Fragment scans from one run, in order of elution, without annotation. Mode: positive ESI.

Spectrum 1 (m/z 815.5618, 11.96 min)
226.9507[100] / 608.8945[50] / 595.3447[34] / 339.1348[34] / 294.9444[33] / 352.8964[33] / 498.8988[33] / 581.7410[31] / 227.1249[30] / 320.8659[29] / 365.1196[28] / 318.8669[27] / 362.9185[27] / 559.4348[27] / 731.4095[27] / 193.1988[27] / 300.9815[26] / 372.1686[26]

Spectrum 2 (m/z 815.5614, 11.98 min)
226.9514[100] / 813.6754[48] / 227.9605[46] / 430.9156[37] / 515.9139[37] / 362.9235[36] / 401.9361[35] / 447.9039[33] / 608.8654[33] / 369.0085[30] / 797.5109[25] / 107.9662[25] / 293.2097[25] / 389.0475[24] / 465.2406[24] / 541.8921[24] / 557.4253[24] / 183.0603[23]

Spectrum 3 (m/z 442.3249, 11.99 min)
439.5079[100] / 439.2520[68] / 199.0707[47] / 440.2282[41] / 171.0072[39] / 365.3404[37] / 275.1052[36] / 440.5159[35] / 399.2279[34] / 398.2266[33] / 351.7052[32] / 353.2220[32] / 252.8849[31]

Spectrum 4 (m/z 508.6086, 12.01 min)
441.2981[100] / 437.2383[63] / 243.1142[46] / 286.3130[38] / 442.3097[36] / 506.2952[35] / 453.7871[33] / 227.0499[32] / 147.0805[31] / 226.9599[30] / 158.9652[29] / 256.3042[29] / 440.2361[28] / 373.1980[27] / 505.3400[27] / 282.3120[26] / 129.9818[26] / 336.9614[25]

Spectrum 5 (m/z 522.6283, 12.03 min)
456.8432[100] / 226.9519[99] / 271.3186[91] / 520.3290[87] / 520.5798[84] / 270.3132[72] / 379.2263[71] / 126.0998[70] / 209.1534[70] / 431.0980[70] / 315.1710[68] / 486.7852[68] / 477.2916[66] / 281.1575[65] / 368.2894[62] / 182.8983[61] / 483.9356[61] / 480.7235[58]

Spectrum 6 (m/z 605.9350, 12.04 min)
355.0670[100] / 282.3108[33] / 265.9597[31] / 299.0637[31] / 356.0682[30] / 221.0771[24] / 285.0074[21] / 400.9836[21] / 226.9528[20] / 281.0452[19] / 147.0694[18] / 165.0179[18] / 577.1202[18] / 129.9877[16] / 266.9943[16] / 401.9499[14] / 373.0834[14] / 341.0289[13]

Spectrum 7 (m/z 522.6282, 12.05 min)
520.5780[100] / 355.2384[68] / 271.3407[67] / 270.3127[60] / 519.3278[51] / 520.3299[50] / 486.3248[48] / 158.9727[41] / 470.9401[40] / 107.9661[39] / 485.2971[37] / 217.1719[36] / 318.8702[36] / 442.3177[36] / 455.3111[36] / 478.3127[36] / 520.3857[35] / 289.1550[34]

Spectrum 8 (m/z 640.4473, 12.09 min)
122.1007[100] / 129.9857[78] / 637.4059[60] / 569.3121[57] / 265.9590[51] / 421.2120[45] / 582.5919[44] / 638.5222[44] / 462.9348[43] / 310.3263[39] / 217.0895[37] / 132.9848[37] / 511.4855[36] / 229.1090[35] / 301.0028[35] / 605.3702[35] / 232.0915[34] / 504.9470[32]

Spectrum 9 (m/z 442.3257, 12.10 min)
439.5140[100] / 226.9517[90] / 440.5144[86] / 309.0135[63] / 353.2303[57] / 415.2588[53] / 440.2376[50] / 199.0964[49] / 309.0835[49] / 439.7951[49] / 373.1839[47] / 404.9908[46] / 440.3462[43] / 124.0862[42] / 368.1995[42] / 373.9455[42] / 315.1442[41] / 371.1647[41]

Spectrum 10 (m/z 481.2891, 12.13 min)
441.3004[100] / 261.0990[32] / 477.7885[31] / 479.3644[30] / 158.9679[28] / 256.2631[27] / 442.3020[26] / 326.9807[25] / 479.5387[25] / 190.0231[24] / 299.1480[23] / 218.1028[23] / 469.9136[23] / 441.5151[22] / 200.0968[21] / 338.1281[21] / 479.2203[21] / 261.1312[20]

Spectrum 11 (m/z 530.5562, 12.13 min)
226.9481[100] / 528.5615[18] / 528.2903[16] / 486.2553[13] / 227.9536[12] / 487.3309[12] / 403.1259[11] / 461.0323[11] / 363.1550[11] / 399.2677[11] / 158.9642[10] / 307.1931[10] / 305.1353[10] / 325.0656[10] / 393.2090[10] / 527.2904[10] / 527.8148[10] / 528.6334[10]

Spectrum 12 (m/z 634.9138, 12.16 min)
362.9251[100] / 226.9512[99] / 430.9139[63] / 158.9623[44] / 498.8996[37] / 633.1136[18] / 294.9361[17] / 156.9875[15] / 569.3152[13] / 632.1147[13] / 227.9606[12] / 598.3980[12] / 283.1033[11] / 431.9077[11] / 90.9771[11] / 439.4477[11] / 299.1272[10] / 364.9319[10]

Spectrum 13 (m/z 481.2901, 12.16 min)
441.2933[100] / 226.9492[35] / 479.2491[32] / 442.3069[30] / 230.9285[28] / 442.3977[26] / 245.0979[26] / 270.2778[26] / 287.1455[22] / 158.9653[21] / 417.1251[21] / 434.3359[21] / 260.8867[20] / 474.2846[20] / 465.5281[20] / 290.1883[19] / 349.1869[19] / 449.2800[19]

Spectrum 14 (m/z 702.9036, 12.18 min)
226.9513[100] / 430.9153[71] / 362.9257[41] / 498.9019[37] / 158.9656[36] / 566.8903[16] / 699.4121[15] / 431.9144[14] / 432.9225[13] / 129.9880[13] / 227.9577[12] / 639.4111[11] / 649.8674[9] / 634.4874[9] / 431.9220[8] / 634.8782[8] / 265.9658[8] / 294.9369[8]

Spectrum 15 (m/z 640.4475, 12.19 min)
158.9662[100] / 265.9599[93] / 401.9408[93] / 497.2764[83] / 315.1020[76] / 136.1266[72] / 637.5333[70] / 637.3475[66] / 637.9557[66] / 638.3965[66] / 283.2630[60] / 571.3347[60] / 287.1566[59] / 505.9436[59] / 226.9536[57] / 362.9417[57] / 569.3080[53] / 243.9381[51]

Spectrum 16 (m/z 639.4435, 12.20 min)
226.9514[100] / 265.9611[96] / 637.3527[83] / 283.2604[75] / 362.9234[69] / 637.4066[62] / 636.4191[59] / 130.1615[59] / 446.2787[52] / 136.1079[50] / 570.3251[50] / 285.3113[45] / 637.6485[42] / 380.2051[41] / 554.4349[41] / 569.3124[41] / 158.9644[41] / 498.2914[40]

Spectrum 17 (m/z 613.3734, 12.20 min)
611.3287[100] / 189.0865[88] / 226.9558[81] / 430.9222[81] / 356.0696[80] / 301.0445[75] / 401.9848[66] / 611.3658[63] / 406.9593[59] / 122.0948[57] / 609.6763[56] / 347.1010[53] / 292.1685[52] / 437.0741[52] / 611.1830[52] / 338.0592[50] / 93.0522[49] / 270.9855[49]

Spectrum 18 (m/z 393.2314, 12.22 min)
226.9516[100] / 158.9646[58] / 391.2030[51] / 169.1828[40] / 242.9284[38] / 391.2841[36] / 327.7224[33] / 258.8243[30] / 333.1809[30] / 158.0210[29] / 354.9895[28] / 327.1895[28] / 390.3636[27] / 302.9563[27] / 323.0489[27] / 327.2327[27] / 189.1710[25] / 252.1324[24]

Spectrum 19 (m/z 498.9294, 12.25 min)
226.9513[100] / 158.9617[39] / 362.9288[29] / 463.2821[13] / 294.9399[10] / 430.9071[10] / 496.5497[10] / 497.3945[9] / 227.9556[9] / 496.5634[9] / 455.3062[9] / 361.1200[8] / 367.1004[8] / 457.2838[8] / 495.8354[8] / 265.9662[7] / 175.0122[7] / 188.1053[7]

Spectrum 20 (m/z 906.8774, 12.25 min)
226.9514[100] / 362.9238[31] / 634.8774[26] / 903.5675[26] / 158.9621[24] / 430.9125[21] / 566.8911[20] / 770.8488[19] / 904.5712[16] / 498.8939[16] / 702.8561[16] / 294.9345[12] / 457.3050[12] / 838.8433[11] / 343.0533[9] / 606.0121[9] / 213.2230[9] / 227.9537[9]

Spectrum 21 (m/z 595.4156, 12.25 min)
525.2910[100] / 282.3103[38] / 90.9773[37] / 362.9298[35] / 226.9508[34] / 333.9410[34] / 526.2911[33] / 238.1789[32] / 284.2987[31] / 295.1693[30] / 256.9655[28] / 301.9047[28] / 158.9649[28] / 430.9073[28] / 539.5923[27] / 584.3707[27] / 456.8348[26] / 492.5744[26]

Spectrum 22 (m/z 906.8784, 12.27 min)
226.9507[100] / 634.8778[26] / 770.8590[25] / 566.8926[22] / 362.9274[21] / 903.5694[21] / 702.8579[18] / 904.5602[18] / 265.9628[15] / 430.9138[13] / 294.9373[10] / 296.9843[10] / 498.8908[9] / 228.9497[8] / 841.6998[8] / 903.8462[8] / 158.9677[8] / 479.2566[8]

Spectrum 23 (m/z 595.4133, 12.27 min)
362.9238[100] / 226.9514[71] / 294.9381[64] / 492.5496[42] / 592.6598[40] / 525.2892[35] / 526.2749[32] / 395.4013[30] / 464.5224[29] / 526.3087[29] / 252.8792[28] / 593.6581[28] / 158.9646[28] / 517.4712[27] / 384.4113[26] / 552.2960[26] / 169.0822[25] / 593.8424[25]

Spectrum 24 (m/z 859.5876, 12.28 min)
226.9489[100] / 469.9337[45] / 441.2981[40] / 265.9677[39] / 243.9510[36] / 362.9339[33] / 227.9677[31] / 725.8271[29] / 428.9543[28] / 583.8927[26] / 702.8822[26] / 835.1657[25] / 593.4061[25] / 430.9230[24] / 351.1465[23] / 455.4307[23] / 320.8684[22] / 618.8804[22]

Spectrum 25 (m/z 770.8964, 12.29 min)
226.9510[100] / 498.9021[56] / 430.9134[50] / 566.8884[35] / 634.8795[30] / 362.9278[29] / 431.9149[13] / 158.9636[12] / 227.9536[9] / 701.3800[8] / 363.9335[7] / 500.9062[7] / 432.9213[7] / 702.8631[7] / 265.9694[7] / 90.9737[7] / 768.8298[7] / 664.2619[6]

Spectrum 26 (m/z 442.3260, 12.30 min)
439.2449[100] / 440.5029[80] / 439.5047[72] / 304.9729[65] / 439.6746[52] / 297.9421[51] / 440.7267[49] / 133.0861[47] / 265.9681[47] / 326.9242[47] / 439.2824[46] / 273.0568[44] / 275.1106[44] / 306.2462[44] / 230.1166[43] / 301.2141[43] / 348.0884[43] / 344.6738[40]

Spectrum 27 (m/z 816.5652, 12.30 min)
226.9531[100] / 265.9658[25] / 540.9012[20] / 347.1831[20] / 430.9210[20] / 515.8931[19] / 814.6521[19] / 317.2570[17] / 454.3361[16] / 158.9669[16] / 281.9604[16] / 379.9186[16] / 770.8480[16] / 232.9841[15] / 338.1548[15] / 107.9666[14] / 362.9372[14] / 751.5163[14]

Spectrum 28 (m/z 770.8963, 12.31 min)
226.9513[100] / 566.8915[51] / 498.9034[48] / 362.9267[43] / 158.9624[41] / 634.8802[35] / 469.9198[25] / 430.9139[23] / 567.8735[11] / 318.9954[9] / 431.9139[9] / 768.6382[9] / 355.2860[8] / 311.3086[8] / 768.4142[8] / 707.4521[8] / 767.4257[8] / 405.8437[8]

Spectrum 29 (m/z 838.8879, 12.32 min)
226.9514[100] / 566.8840[31] / 702.8615[28] / 158.9625[22] / 634.8745[20] / 362.9261[19] / 430.9139[19] / 771.4847[12] / 770.8629[12] / 537.9114[10] / 498.9073[10] / 276.2749[8] / 429.9929[8] / 499.9092[8] / 432.2447[7] / 432.9119[7] / 266.9581[7] / 772.4846[7]

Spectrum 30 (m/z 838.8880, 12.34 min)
226.9506[100] / 702.8610[45] / 566.8852[37] / 158.9620[35] / 430.9145[34] / 362.9254[26] / 634.8698[26] / 498.8930[17] / 771.4755[13] / 772.4723[10] / 703.8539[10] / 770.8422[9] / 364.9401[7] / 265.9702[7] / 156.1250[7] / 363.9237[6] / 391.1018[6] / 431.9224[6]

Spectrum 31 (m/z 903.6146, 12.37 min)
226.9514[100] / 430.9120[29] / 362.9246[27] / 634.8809[25] / 566.8853[17] / 702.8558[16] / 770.8487[14] / 294.9421[13] / 498.9079[10] / 158.9637[10] / 901.5765[10] / 325.0723[9] / 399.3744[9] / 456.8271[9] / 805.9501[8] / 364.9444[8] / 797.5378[8] / 431.9230[8]

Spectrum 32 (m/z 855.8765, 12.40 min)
226.9508[100] / 362.9250[43] / 441.2932[30] / 498.8886[26] / 430.9188[25] / 678.5874[25] / 621.6849[25] / 452.7800[21] / 281.9098[20] / 198.9728[19] / 719.8531[19] / 853.5258[19] / 248.1641[19] / 486.9145[18] / 256.9775[18] / 294.9388[18] / 311.9353[18] / 634.8831[18]

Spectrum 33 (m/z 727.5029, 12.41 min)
685.4338[100] / 686.4297[39] / 226.9539[35] / 122.0931[32] / 725.5195[25] / 252.8756[24] / 592.8139[24] / 724.4258[24] / 524.8295[20] / 725.4451[20] / 232.9167[19] / 567.9017[19] / 462.8533[19] / 657.3773[18] / 569.3347[18] / 315.1861[18] / 173.0771[16] / 250.9270[16]

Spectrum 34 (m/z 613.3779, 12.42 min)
226.9523[100] / 285.0186[98] / 211.9375[92] / 122.0995[90] / 610.5955[84] / 543.3944[79] / 595.5593[78] / 341.2053[76] / 610.1769[73] / 358.0782[71] / 405.9158[71] / 198.2239[70] / 595.1465[70] / 339.9897[68] / 352.8932[68] / 542.4114[68] / 140.1442[67] / 281.0489[67]

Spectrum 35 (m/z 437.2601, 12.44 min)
434.3161[100] / 435.2621[57] / 371.1606[51] / 434.2057[49] / 230.9925[48] / 265.9708[45] / 369.0475[45] / 275.0560[44] / 300.9650[44] / 435.3217[44] / 395.2388[42] / 433.0356[41] / 435.2123[41] / 255.8496[40] / 252.8696[39] / 395.3654[36] / 421.2899[36] / 320.8714[34]

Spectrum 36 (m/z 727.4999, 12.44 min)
685.4365[100] / 686.4358[62] / 226.9534[31] / 687.4451[21] / 155.0684[14] / 657.3618[13] / 725.4322[13] / 276.2454[12] / 491.2845[12] / 189.0864[11] / 648.4824[11] / 243.9440[10] / 723.4001[10] / 288.1484[10] / 302.9775[10] / 270.9756[10] / 524.8574[10] / 339.0734[9]

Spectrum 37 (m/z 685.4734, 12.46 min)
683.4352[100] / 226.9498[16] / 265.9567[13] / 271.0777[11] / 272.1633[9] / 460.9772[9] / 207.0380[8] / 252.8732[8] / 553.3400[8] / 671.2142[8] / 474.9325[8] / 348.9244[8] / 173.0776[7] / 200.1285[7] / 243.9373[7] / 601.2808[7] / 197.9796[7] / 269.2037[7]

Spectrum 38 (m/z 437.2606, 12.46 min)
307.1977[100] / 298.9701[95] / 217.1026[89] / 304.9696[88] / 188.9883[84] / 434.7732[82] / 175.0572[79] / 226.9520[79] / 369.2202[79] / 402.7479[74] / 149.0158[72] / 249.9200[68] / 252.8764[68] / 199.0883[61] / 233.9785[61] / 321.1323[61] / 417.3666[61] / 435.2224[61]

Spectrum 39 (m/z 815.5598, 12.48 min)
226.9502[100] / 150.1276[94] / 678.5991[29] / 151.1309[25] / 430.9169[24] / 679.5889[23] / 498.9119[22] / 339.2245[21] / 794.2305[20] / 570.8145[20] / 614.5724[19] / 157.1049[19] / 353.9046[18] / 340.8905[17] / 385.2748[17] / 170.0932[17] / 336.9377[16] / 705.4975[16]

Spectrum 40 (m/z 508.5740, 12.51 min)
256.2658[100] / 371.1653[69] / 284.2939[57] / 381.1985[52] / 158.9579[49] / 256.2982[48] / 441.2896[42] / 506.5335[41] / 421.2255[37] / 425.2194[36] / 352.3289[32] / 254.2952[32] / 262.8544[32] / 226.9548[31] / 234.0416[31] / 437.2296[30] / 199.0932[30] / 257.2652[29]

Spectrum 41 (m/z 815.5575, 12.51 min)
150.1274[100] / 362.9276[44] / 226.9502[39] / 678.6113[32] / 813.6394[28] / 542.9281[26] / 702.8649[25] / 200.9538[24] / 508.9366[22] / 150.1591[20] / 129.9865[19] / 560.9236[19] / 746.4248[19] / 813.6926[19] / 679.6098[19] / 271.1522[19] / 285.0656[18] / 541.9664[18]

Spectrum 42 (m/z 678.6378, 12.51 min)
158.9648[100] / 226.9494[68] / 663.4504[66] / 495.2880[61] / 378.9097[58] / 456.8365[55] / 597.0119[55] / 495.2557[53] / 200.9487[52] / 311.2990[52] / 339.9969[51] / 520.5801[51] / 675.4461[51] / 277.1453[47] / 533.2187[47] / 198.9837[45] / 270.9676[45] / 612.4456[45]

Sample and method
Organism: Cyanobacteria
Instrument: maXis
Preparation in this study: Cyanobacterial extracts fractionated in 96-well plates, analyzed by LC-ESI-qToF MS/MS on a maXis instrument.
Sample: method: LC-ESI-qToF MS/MS, maXis
Project: Cyanobacteria
